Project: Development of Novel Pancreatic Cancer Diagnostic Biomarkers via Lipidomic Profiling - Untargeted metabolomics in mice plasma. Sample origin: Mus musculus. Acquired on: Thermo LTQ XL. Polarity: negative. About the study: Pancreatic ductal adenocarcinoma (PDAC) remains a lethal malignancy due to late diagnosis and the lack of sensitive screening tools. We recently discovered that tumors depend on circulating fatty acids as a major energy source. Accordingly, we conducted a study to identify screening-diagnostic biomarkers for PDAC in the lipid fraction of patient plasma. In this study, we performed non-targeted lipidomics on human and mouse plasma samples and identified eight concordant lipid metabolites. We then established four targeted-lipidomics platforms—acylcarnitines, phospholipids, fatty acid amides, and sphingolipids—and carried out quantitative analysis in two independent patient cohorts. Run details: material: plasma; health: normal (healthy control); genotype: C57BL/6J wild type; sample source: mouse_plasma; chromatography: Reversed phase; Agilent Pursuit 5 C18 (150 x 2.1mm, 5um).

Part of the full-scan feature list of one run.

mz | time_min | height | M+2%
145.915 | 7.79 | 1.6e4 | -
77.177 | 7.86 | 1.8e4 | -
192.972 | 7.86 | 1.6e4 | -
93.381 | 7.86 | 1.6e4 | -
102.975 | 7.91 | 1.8e5 | -
174.961 | 7.91 | 8.7e4 | -
855.587 | 7.91 | 2.7e4 | -
572.428 | 7.91 | 2.4e4 | -
138.019 | 7.91 | 1.9e4 | -
152.994 | 7.91 | 1.9e4 | -
144.951 | 7.91 | 1.8e4 | -
854.584 | 7.95 | 5.4e4 | -
206.987 | 7.95 | 3.2e4 | -
766.533 | 7.96 | 5.2e4 | -
229.024 | 7.97 | 2.5e4 | -
115.293 | 8.02 | 1.8e4 | -
742.533 | 8.13 | 3.5e4 | -
206.987 | 8.17 | 4.2e4 | -
186.981 | 8.20 | 1.2e5 | -
174.961 | 8.20 | 1.0e5 | -
830.585 | 8.21 | 9.1e4 | -
145.904 | 8.21 | 2.6e4 | -
774.539 | 8.21 | 2.3e4 | -
160.946 | 8.22 | 3.4e4 | -
192.972 | 8.23 | 3.5e4 | -
145.909 | 8.27 | 3.7e4 | -
93.382 | 8.27 | 2.9e4 | -
239.066 | 8.27 | 2.5e4 | -
157.011 | 8.34 | 3.3e4 | -
187.133 | 8.34 | 3.3e4 | -
138.019 | 8.37 | 2.4e4 | -
115.286 | 8.39 | 3.7e4 | -
243.195 | 8.39 | 3.7e4 | -
285.241 | 8.39 | 3.5e4 | -
271.226 | 8.39 | 3.5e4 | -
327.288 | 8.39 | 3.0e4 | -
77.174 | 8.40 | 3.1e4 | -
174.961 | 8.45 | 4.8e4 | -
160.946 | 8.45 | 3.7e4 | -
750.539 | 8.45 | 3.5e4 | -
102.975 | 8.45 | 3.2e4 | -
192.972 | 8.46 | 3.4e4 | -
543.468 | 8.51 | 6.2e4 | -
115.296 | 8.51 | 4.7e4 | -
856.600 | 8.52 | 5.2e4 | -
145.914 | 8.56 | 3.9e4 | -
77.174 | 8.56 | 3.2e4 | -
229.179 | 8.56 | 3.2e4 | -
609.553 | 8.57 | 4.3e4 | -
257.210 | 8.57 | 3.4e4 | -
201.148 | 8.62 | 3.5e4 | -
248.959 | 8.64 | 4.7e4 | -
112.985 | 8.67 | 2.5e5 | -
157.011 | 8.67 | 6.2e4 | -
187.108 | 8.67 | 3.9e4 | -
139.006 | 8.67 | 3.8e4 | -
180.972 | 8.67 | 3.7e4 | -
299.257 | 8.67 | 3.0e4 | -
154.973 | 8.67 | 3.0e4 | -
145.913 | 8.72 | 3.5e4 | -
138.019 | 8.72 | 2.9e4 | -
241.104 | 8.72 | 2.4e4 | -
115.292 | 8.74 | 2.7e4 | -
844.601 | 8.77 | 3.3e4 | -
239.066 | 8.77 | 2.7e4 | -
187.004 | 8.84 | 4.3e4 | -
187.133 | 8.84 | 3.8e4 | -
145.908 | 8.84 | 2.9e4 | -
145.086 | 8.84 | 2.8e4 | -
198.965 | 8.88 | 2.1e4 | -
806.585 | 8.88 | 2.1e4 | -
172.966 | 8.95 | 2.9e5 | -
160.946 | 8.95 | 3.5e4 | -
200.997 | 8.95 | 2.5e4 | -
832.601 | 8.97 | 8.5e4 | -
174.961 | 8.98 | 3.9e4 | -
250.143 | 9.03 | 8.4e4 | -
186.981 | 9.03 | 5.6e4 | -
527.443 | 9.03 | 3.3e4 | -
102.975 | 9.03 | 3.1e4 | -
192.972 | 9.03 | 3.0e4 | -
115.302 | 9.03 | 2.9e4 | -
110.984 | 9.04 | 5.5e4 | -
158.950 | 9.04 | 2.0e4 | -
669.573 | 9.08 | 2.1e4 | -
638.567 | 9.11 | 2.7e4 | -
855.653 | 9.15 | 3.2e4 | -
145.913 | 9.25 | 2.4e4 | -
187.133 | 9.26 | 3.4e4 | -
115.290 | 9.35 | 3.6e4 | -
664.583 | 9.38 | 2.8e4 | -
299.257 | 9.39 | 3.6e4 | -
201.148 | 9.39 | 3.2e4 | -
690.599 | 9.42 | 6.0e4 | -
243.195 | 9.42 | 3.8e4 | -
145.918 | 9.42 | 3.4e4 | -
313.273 | 9.42 | 3.2e4 | -
327.288 | 9.42 | 3.0e4 | -
229.179 | 9.43 | 4.4e4 | -
271.226 | 9.43 | 3.6e4 | -
115.285 | 9.54 | 3.8e4 | -
145.908 | 9.54 | 3.2e4 | -
257.210 | 9.57 | 4.1e4 | -
115.289 | 9.59 | 5.8e4 | -
828.650 | 9.62 | 7.9e4 | -
527.443 | 9.62 | 7.3e4 | -
215.008 | 9.62 | 7.1e4 | -
684.609 | 9.63 | 1.6e5 | -
854.666 | 9.63 | 7.2e4 | -
710.625 | 9.69 | 9.6e4 | -
77.176 | 9.69 | 3.1e4 | -
168.988 | 9.74 | 9.2e4 | -
257.210 | 9.80 | 4.3e4 | -
157.011 | 9.81 | 7.7e4 | -
139.006 | 9.81 | 7.2e4 | -
173.117 | 9.81 | 6.0e4 | -
285.242 | 9.81 | 4.3e4 | -
229.179 | 9.81 | 4.2e4 | -
299.257 | 9.81 | 4.1e4 | -
243.195 | 9.81 | 4.0e4 | -
271.226 | 9.81 | 4.0e4 | -
313.273 | 9.81 | 3.9e4 | -
201.148 | 9.81 | 3.7e4 | -
571.500 | 9.90 | 1.6e5 | -
127.037 | 9.91 | 2.8e4 | -
145.911 | 9.92 | 3.6e4 | -
154.973 | 10.04 | 6.4e4 | -
112.985 | 10.05 | 6.4e5 | -
248.959 | 10.05 | 2.5e5 | -
316.946 | 10.05 | 1.4e5 | -
180.972 | 10.05 | 1.4e5 | -
102.956 | 10.05 | 5.7e4 | -
384.933 | 10.05 | 4.0e4 | -
238.930 | 10.05 | 3.9e4 | -
145.919 | 10.17 | 2.6e4 | -
138.019 | 10.19 | 2.2e4 | -
669.573 | 10.25 | 2.5e4 | -
174.961 | 10.25 | 2.1e4 | -
832.657 | 10.28 | 2.1e4 | -
93.391 | 10.30 | 1.5e4 | -
857.669 | 10.35 | 9.2e4 | -
831.653 | 10.35 | 4.9e4 | -
229.024 | 10.35 | 2.9e4 | -
239.066 | 10.35 | 2.5e4 | -
186.981 | 10.36 | 4.1e4 | -
102.975 | 10.36 | 2.2e4 | -
115.296 | 10.40 | 2.4e4 | -
698.625 | 10.45 | 1.1e5 | -
243.195 | 10.49 | 3.3e4 | -
201.148 | 10.49 | 3.1e4 | -
145.923 | 10.51 | 2.9e4 | -
299.257 | 10.52 | 2.9e4 | -
115.306 | 10.53 | 3.7e4 | -
313.272 | 10.53 | 2.5e4 | -
173.117 | 10.54 | 5.0e4 | -
229.179 | 10.54 | 3.4e4 | -
257.210 | 10.54 | 3.2e4 | -
285.241 | 10.57 | 2.9e4 | -
271.226 | 10.57 | 2.9e4 | -
666.599 | 10.68 | 2.3e5 | -
692.614 | 10.68 | 2.3e5 | -
656.570 | 10.68 | 4.9e4 | -
693.617 | 10.72 | 1.1e5 | -
682.586 | 10.72 | 5.2e4 | -
115.297 | 10.79 | 3.1e4 | -
201.148 | 10.91 | 2.5e4 | -
327.288 | 10.91 | 2.4e4 | -
172.981 | 11.10 | 7.6e4 | -
257.210 | 11.10 | 3.6e4 | -
271.226 | 11.10 | 3.3e4 | -
285.242 | 11.10 | 3.2e4 | -
299.257 | 11.10 | 3.2e4 | -
229.179 | 11.10 | 3.1e4 | -
313.273 | 11.10 | 3.1e4 | -
187.133 | 11.10 | 2.8e4 | -
306.917 | 11.10 | 2.6e4 | -
243.195 | 11.11 | 3.4e4 | -
327.288 | 11.11 | 2.6e4 | -
201.148 | 11.11 | 2.4e4 | -
668.615 | 11.32 | 5.0e4 | -
712.641 | 11.36 | 1.0e5 | -
313.272 | 11.36 | 2.2e4 | -
186.981 | 11.42 | 2.3e4 | -
313.273 | 11.50 | 2.6e4 | -
201.148 | 11.50 | 2.3e4 | -
187.133 | 11.61 | 2.9e4 | -
680.615 | 11.65 | 1.1e5 | -
681.618 | 11.69 | 5.2e4 | -
115.298 | 11.76 | 3.3e4 | -
599.530 | 11.78 | 2.8e5 | -
229.179 | 11.79 | 3.5e4 | -
316.946 | 11.88 | 1.8e5 | -
306.917 | 11.88 | 4.0e4 | -
384.933 | 11.94 | 6.4e4 | -
285.241 | 11.94 | 3.2e4 | -
174.955 | 12.00 | 3.5e4 | -
299.257 | 12.04 | 2.7e4 | -
140.994 | 12.04 | 2.5e4 | -
271.226 | 12.05 | 2.9e4 | -
102.956 | 12.06 | 6.6e4 | -
157.011 | 12.06 | 6.5e4 | -
243.195 | 12.06 | 3.0e4 | -
238.930 | 12.12 | 4.9e4 | -
115.292 | 12.16 | 2.3e4 | -
172.966 | 12.30 | 1.3e5 | -
859.684 | 12.33 | 3.7e4 | -
186.982 | 12.43 | 3.2e4 | -
201.148 | 12.43 | 2.8e4 | -
682.630 | 12.43 | 2.8e4 | -
613.545 | 12.43 | 2.4e4 | -
229.179 | 12.44 | 2.9e4 | -
313.273 | 12.46 | 2.3e4 | -
115.299 | 12.51 | 3.3e4 | -
271.226 | 12.51 | 2.8e4 | -
694.630 | 12.73 | 3.0e5 | 12
684.602 | 12.73 | 8.5e4 | -
115.290 | 12.73 | 3.7e4 | -
174.955 | 12.73 | 3.1e4 | -
685.604 | 12.81 | 3.9e4 | -
115.292 | 12.81 | 3.1e4 | -
172.982 | 12.88 | 6.0e4 | -
172.966 | 13.00 | 5.9e4 | -
173.117 | 13.16 | 2.6e4 | -
229.180 | 13.16 | 2.2e4 | -
186.981 | 13.21 | 1.8e4 | -
172.966 | 13.37 | 5.4e4 | -
115.290 | 13.38 | 2.5e4 | -
172.982 | 13.44 | 5.1e4 | -
243.195 | 13.56 | 2.5e4 | -
696.645 | 13.60 | 3.1e4 | -
173.067 | 13.63 | 2.1e4 | -
327.288 | 13.84 | 2.2e4 | -
172.966 | 13.90 | 5.6e4 | -
285.241 | 14.06 | 3.0e4 | -
229.179 | 14.07 | 2.6e4 | -
299.257 | 14.08 | 3.1e4 | -
271.226 | 14.08 | 2.6e4 | -
115.321 | 14.12 | 3.1e4 | -
257.210 | 14.12 | 2.9e4 | -
313.273 | 14.12 | 2.5e4 | -
627.561 | 14.15 | 1.1e5 | -
172.981 | 14.52 | 4.5e4 | -
172.966 | 14.60 | 5.0e4 | -
327.288 | 14.60 | 2.1e4 | -
313.273 | 14.61 | 2.2e4 | -
229.179 | 14.95 | 2.3e4 | -
115.313 | 15.17 | 2.7e4 | -
313.273 | 15.19 | 2.1e4 | -
172.982 | 15.37 | 5.2e4 | -
172.966 | 15.46 | 5.0e4 | -
313.273 | 15.47 | 2.4e4 | -
243.195 | 15.55 | 2.2e4 | -
452.920 | 15.69 | 2.4e4 | -
172.996 | 15.76 | 4.7e4 | -
229.180 | 15.79 | 2.1e4 | -
271.226 | 15.80 | 2.1e4 | -
229.024 | 15.90 | 2.1e4 | -
299.257 | 15.99 | 2.5e4 | -
452.920 | 16.04 | 2.4e4 | -
115.307 | 16.17 | 2.6e4 | -
243.195 | 16.24 | 1.9e4 | -
313.273 | 16.33 | 2.1e4 | -
452.920 | 16.45 | 2.6e4 | -
285.241 | 16.45 | 2.6e4 | -
299.257 | 16.45 | 2.5e4 | -
229.179 | 16.61 | 2.0e4 | -
172.982 | 16.64 | 4.9e4 | -
243.195 | 16.88 | 2.1e4 | -
139.006 | 17.07 | 1.3e5 | -
96.960 | 17.07 | 4.2e4 | -
172.966 | 17.08 | 7.3e4 | -
218.971 | 17.23 | 3.0e4 | -
306.917 | 17.46 | 6.7e4 | -
249.962 | 17.47 | 3.9e4 | -
140.994 | 17.47 | 3.8e4 | -
128.974 | 17.51 | 1.1e5 | -
129.975 | 17.51 | 5.2e4 | -
154.973 | 17.56 | 3.1e5 | -
112.985 | 17.57 | 1.7e6 | -
248.959 | 17.57 | 1.0e6 | -
316.946 | 17.57 | 6.3e5 | -
180.972 | 17.57 | 5.4e5 | -
384.932 | 17.57 | 2.5e5 | -
238.930 | 17.60 | 7.5e4 | -
310.929 | 17.61 | 2.0e5 | -
378.916 | 17.61 | 1.5e5 | -
294.952 | 17.61 | 1.1e5 | -
102.956 | 17.64 | 7.3e4 | -
242.942 | 17.66 | 4.7e5 | -
226.965 | 17.66 | 2.4e5 | -
268.952 | 17.66 | 8.1e4 | -
173.030 | 17.73 | 7.3e4 | -
304.912 | 17.74 | 3.4e5 | -
288.934 | 17.74 | 2.3e5 | -
278.913 | 17.74 | 5.2e4 | -
174.955 | 17.75 | 1.4e6 | -
158.978 | 17.75 | 4.3e5 | 60
189.007 | 17.75 | 2.4e5 | -
262.935 | 17.75 | 1.1e5 | -
164.927 | 17.75 | 1.0e5 | -
144.999 | 17.75 | 7.1e4 | -
146.960 | 17.75 | 6.7e4 | -
130.983 | 17.75 | 5.8e4 | -
139.006 | 17.79 | 6.6e4 | -
129.975 | 17.93 | 3.9e4 | -
146.960 | 18.04 | 2.7e4 | -
238.930 | 18.37 | 3.7e4 | -
146.961 | 18.75 | 3.0e4 | -
254.937 | 18.96 | 3.3e4 | -
378.915 | 19.01 | 3.9e4 | -
158.974 | 19.40 | 9.7e4 | -
378.916 | 19.40 | 3.8e4 | -
218.981 | 19.40 | 3.1e4 | -
158.978 | 19.71 | 9.5e4 | -
254.937 | 19.88 | 3.2e4 | -
238.930 | 19.88 | 3.2e4 | -
